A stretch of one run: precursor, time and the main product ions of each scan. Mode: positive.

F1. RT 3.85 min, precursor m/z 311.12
masses <- c(249.040, 251.086, 265.076, 267.101, 274.964, 281.137, 283.091, 293.069, 294.062)
heights <- c(6, 6, 17, 14, 11, 9, 6, 100, 14)

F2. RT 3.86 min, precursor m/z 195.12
masses <- c(106.893, 132.979, 134.981, 138.047, 139.025, 148.967, 150.037, 150.987, 153.016, 163.001, 167.015, 176.957, 178.028)
heights <- c(10, 80, 10, 7, 5, 13, 4, 22, 19, 6, 18, 100, 6)

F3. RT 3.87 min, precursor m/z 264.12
masses <- c(204.087, 218.022, 220.045, 222.081, 228.072, 236.066, 246.132, 247.011)
heights <- c(5, 12, 10, 8, 4, 8, 100, 7)

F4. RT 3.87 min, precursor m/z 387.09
masses <- c(279.145, 325.068, 341.037, 342.084, 342.983, 351.100, 352.012, 357.053, 368.108, 369.164, 370.135)
heights <- c(5, 7, 14, 6, 18, 16, 8, 7, 4, 100, 17)

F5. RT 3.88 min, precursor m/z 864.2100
masses <- c(351.318, 365.296, 436.059, 440.178, 452.244, 481.243, 484.385, 485.086, 493.224, 513.292, 521.955, 565.825, 584.065, 584.697, 622.286, 678.374, 694.865, 701.021, 709.983, 711.645, 730.940, 759.122, 772.685, 794.286, 797.650, 802.411, 816.086, 820.126, 827.238, 828.289, 831.861, 833.223, 845.302, 846.104, 849.031, 854.618)
heights <- c(6, 11, 9, 11, 7, 7, 9, 9, 9, 7, 25, 15, 6, 6, 7, 7, 7, 9, 29, 22, 12, 7, 9, 7, 8, 6, 6, 30, 5, 8, 6, 9, 31, 100, 13, 10)

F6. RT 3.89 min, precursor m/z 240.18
masses <- c(193.987, 195.030, 222.013)
heights <- c(4, 100, 25)

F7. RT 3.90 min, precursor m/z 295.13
masses <- c(233.138, 234.188, 235.188, 249.074, 250.099, 251.115, 259.103, 265.107, 267.022, 276.144, 277.013, 278.037, 295.127)
heights <- c(8, 7, 5, 15, 5, 10, 6, 12, 5, 15, 100, 9, 15)

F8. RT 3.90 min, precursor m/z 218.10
masses <- c(126.004, 138.100, 143.989, 145.014, 158.097, 159.057, 167.937, 172.055, 174.126, 175.027, 176.077, 185.942, 187.891, 190.109, 199.972, 201.008, 203.041, 209.149)
heights <- c(10, 4, 5, 8, 8, 7, 32, 15, 8, 7, 15, 24, 5, 19, 100, 16, 9, 5)

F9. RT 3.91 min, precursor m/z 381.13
masses <- c(319.297, 321.240, 335.163, 336.117, 337.133, 345.073, 351.244, 363.089, 364.013)
heights <- c(6, 5, 11, 4, 13, 9, 8, 100, 11)

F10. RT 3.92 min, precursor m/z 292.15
masses <- c(204.116, 206.037, 217.991, 220.123, 228.124, 230.183, 232.030, 233.109, 246.086, 247.070, 248.070, 249.214, 256.151, 257.034, 262.082, 264.123, 273.036, 274.091, 275.049)
heights <- c(6, 5, 4, 5, 5, 7, 7, 5, 23, 7, 20, 7, 6, 5, 6, 10, 8, 100, 30)

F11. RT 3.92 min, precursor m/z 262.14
masses <- c(187.962, 192.017, 200.072, 202.021, 203.030, 216.095, 217.102, 218.079, 218.991, 220.022, 226.022, 232.081, 234.159, 244.096, 245.095, 247.036)
heights <- c(7, 5, 9, 15, 4, 34, 7, 30, 8, 10, 11, 12, 16, 100, 19, 10)

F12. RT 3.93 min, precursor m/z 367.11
masses <- c(305.111, 306.077, 307.112, 321.092, 322.033, 323.135, 331.061, 337.209, 348.082, 349.052, 350.006)
heights <- c(5, 5, 4, 9, 5, 10, 15, 10, 17, 100, 11)

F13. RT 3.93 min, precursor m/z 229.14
masses <- c(115.918, 126.123, 129.044, 141.067, 146.975, 169.139, 170.118, 183.032, 184.047, 185.126, 187.148, 193.128, 199.066, 201.091, 210.985, 212.038)
heights <- c(22, 4, 8, 4, 13, 5, 5, 16, 9, 8, 5, 10, 4, 17, 100, 15)

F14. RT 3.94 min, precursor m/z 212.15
masses <- c(151.024, 152.103, 165.949, 168.010, 168.961, 170.074, 184.010, 194.042, 195.141)
heights <- c(5, 5, 10, 4, 9, 6, 8, 100, 41)

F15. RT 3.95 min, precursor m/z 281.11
masses <- c(164.055, 165.994, 194.073, 207.127, 209.191, 217.038, 219.077, 220.062, 220.993, 234.000, 235.086, 236.084, 237.120, 245.125, 251.174, 253.111, 262.168, 263.065, 264.087, 281.108)
heights <- c(5, 10, 4, 5, 5, 5, 10, 11, 9, 6, 22, 8, 21, 10, 24, 5, 26, 100, 13, 16)

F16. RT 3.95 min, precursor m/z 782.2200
masses <- c(266.208, 302.892, 329.914, 349.190, 360.166, 366.313, 370.014, 422.136, 437.158, 443.183, 444.166, 449.215, 480.910, 508.069, 513.298, 536.023, 538.178, 547.405, 592.302, 597.265, 621.954, 690.306, 696.259, 705.266, 719.318, 720.096, 721.355, 734.953, 735.552, 737.128, 738.290, 746.322, 754.031, 763.424, 764.131, 765.127)
heights <- c(14, 8, 11, 7, 8, 10, 7, 10, 15, 6, 8, 9, 13, 16, 11, 7, 9, 6, 10, 12, 6, 7, 6, 9, 8, 27, 19, 19, 18, 7, 7, 53, 12, 51, 100, 19)

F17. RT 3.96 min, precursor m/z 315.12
masses <- c(255.242, 269.130, 270.164, 271.123, 279.076, 285.241, 287.129, 297.053, 298.113)
heights <- c(5, 11, 4, 11, 13, 4, 8, 100, 13)

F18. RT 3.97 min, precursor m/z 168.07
masses <- c(122.092, 124.051, 125.987, 136.079, 138.083, 139.969, 149.953, 150.950, 168.069)
heights <- c(7, 4, 100, 17, 4, 14, 54, 10, 33)

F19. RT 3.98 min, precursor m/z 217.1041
masses <- c(104.140, 111.051, 129.043, 129.990, 141.826, 143.151, 144.877, 147.009, 155.134, 157.026, 161.111, 168.947, 171.083, 172.125, 173.055, 174.158, 175.027, 181.212, 185.132, 186.130, 187.048, 188.115, 188.992, 198.015, 199.030, 200.048, 201.984, 207.948)
heights <- c(5, 4, 6, 4, 5, 8, 7, 4, 13, 11, 5, 4, 23, 10, 37, 6, 17, 8, 7, 7, 9, 5, 32, 24, 100, 21, 5, 19)

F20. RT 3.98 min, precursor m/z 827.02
masses <- c(326.955, 345.304, 388.102, 396.052, 420.281, 422.945, 430.435, 438.041, 581.999, 611.215, 616.398, 623.360, 627.398, 636.851, 656.256, 681.222, 695.218, 710.259, 726.268, 739.431, 749.148, 752.459, 764.061, 766.405, 772.995, 781.911, 782.442, 783.177, 790.179, 796.237, 804.985, 805.852, 808.061, 809.201, 810.989, 817.669)
heights <- c(8, 11, 11, 9, 11, 16, 19, 17, 16, 17, 8, 13, 10, 26, 8, 15, 13, 15, 11, 8, 14, 13, 11, 8, 23, 37, 8, 18, 35, 32, 15, 13, 100, 95, 15, 12)

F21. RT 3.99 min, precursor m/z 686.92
masses <- c(599.012, 607.156, 615.026, 621.172, 621.832, 624.182, 637.777, 639.965, 641.047, 642.185, 643.303, 650.123, 651.109, 655.329, 655.912, 668.084, 669.071, 674.383, 677.217)
heights <- c(6, 5, 4, 6, 5, 13, 7, 9, 6, 20, 5, 11, 15, 9, 8, 85, 100, 4, 4)

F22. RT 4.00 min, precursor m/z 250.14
masses <- c(168.957, 201.071, 204.032, 206.049, 232.070, 233.074)
heights <- c(9, 32, 5, 5, 100, 4)

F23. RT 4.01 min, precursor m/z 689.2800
masses <- c(295.178, 318.678, 376.960, 390.434, 393.238, 495.214, 561.995, 589.913, 595.090, 599.483, 600.037, 607.176, 609.338, 614.539, 627.378, 628.340, 637.209, 640.737, 644.612, 645.230, 646.173, 652.689, 653.421, 654.201, 657.313, 658.275, 659.101, 670.239, 671.176, 672.228, 679.940, 680.604)
heights <- c(9, 6, 8, 4, 4, 5, 7, 5, 4, 4, 12, 5, 14, 10, 7, 5, 5, 5, 5, 18, 5, 16, 16, 7, 14, 6, 15, 20, 100, 24, 10, 9)

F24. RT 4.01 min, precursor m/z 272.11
masses <- c(198.183, 199.004, 211.031, 212.075, 226.065, 227.158, 228.132, 230.094, 236.113, 242.159, 244.114, 253.162, 254.109, 255.002)
heights <- c(4, 7, 4, 11, 18, 5, 9, 4, 12, 6, 8, 7, 100, 7)

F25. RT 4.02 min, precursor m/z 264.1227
masses <- c(219.049, 221.005, 235.118, 247.052, 248.162)
heights <- c(8, 15, 8, 100, 6)

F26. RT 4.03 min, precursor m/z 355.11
masses <- c(293.116, 308.252, 309.166, 310.227, 311.160, 319.016, 325.242, 336.161, 337.041, 338.026)
heights <- c(6, 5, 11, 4, 10, 12, 5, 18, 100, 12)

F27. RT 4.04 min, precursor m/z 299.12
masses <- c(210.037, 235.076, 235.986, 237.107, 238.063, 239.215, 252.144, 253.076, 254.128, 255.098, 263.023, 280.162, 281.079, 281.980)
heights <- c(4, 4, 4, 5, 8, 6, 7, 15, 8, 13, 10, 34, 100, 13)

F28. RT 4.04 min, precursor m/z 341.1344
masses <- c(279.067, 295.126, 296.216, 297.095, 305.069, 322.166, 323.012, 324.077)
heights <- c(5, 15, 5, 10, 10, 11, 100, 13)

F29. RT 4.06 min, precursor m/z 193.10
masses <- c(108.892, 121.127, 123.043, 133.924, 137.032, 147.078, 148.112, 149.029, 150.042, 151.056, 152.082, 165.034, 173.955, 175.001, 176.087, 178.048)
heights <- c(5, 7, 6, 12, 10, 17, 9, 18, 15, 21, 7, 25, 10, 100, 19, 10)

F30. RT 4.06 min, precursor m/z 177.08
masses <- c(83.045, 89.934, 104.878, 106.915, 115.881, 116.928, 120.989, 130.951, 132.971, 134.056, 134.936, 141.061, 146.865, 148.899, 150.114, 152.999, 159.042, 160.112, 161.094, 162.154)
heights <- c(4, 4, 8, 4, 5, 7, 8, 26, 19, 9, 28, 10, 25, 75, 6, 6, 100, 28, 6, 8)

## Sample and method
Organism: Ircinia campana
Acquired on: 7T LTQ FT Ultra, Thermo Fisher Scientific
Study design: Dissolved organic matter in reef seawater was profiled to test how sponge metabolism changes its composition. Seawater entering (inhalant) and exiting (exhalent) two Caribbean sponge species was compared with off reef seawater.
Material: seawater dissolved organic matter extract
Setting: near-shore hard bottom reef
Treatment: inhalant reef water
Method: reverse phase LC, positive ESI, FT-ICR
Study: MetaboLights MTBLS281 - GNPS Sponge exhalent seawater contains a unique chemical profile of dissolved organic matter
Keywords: Coral reef sea water
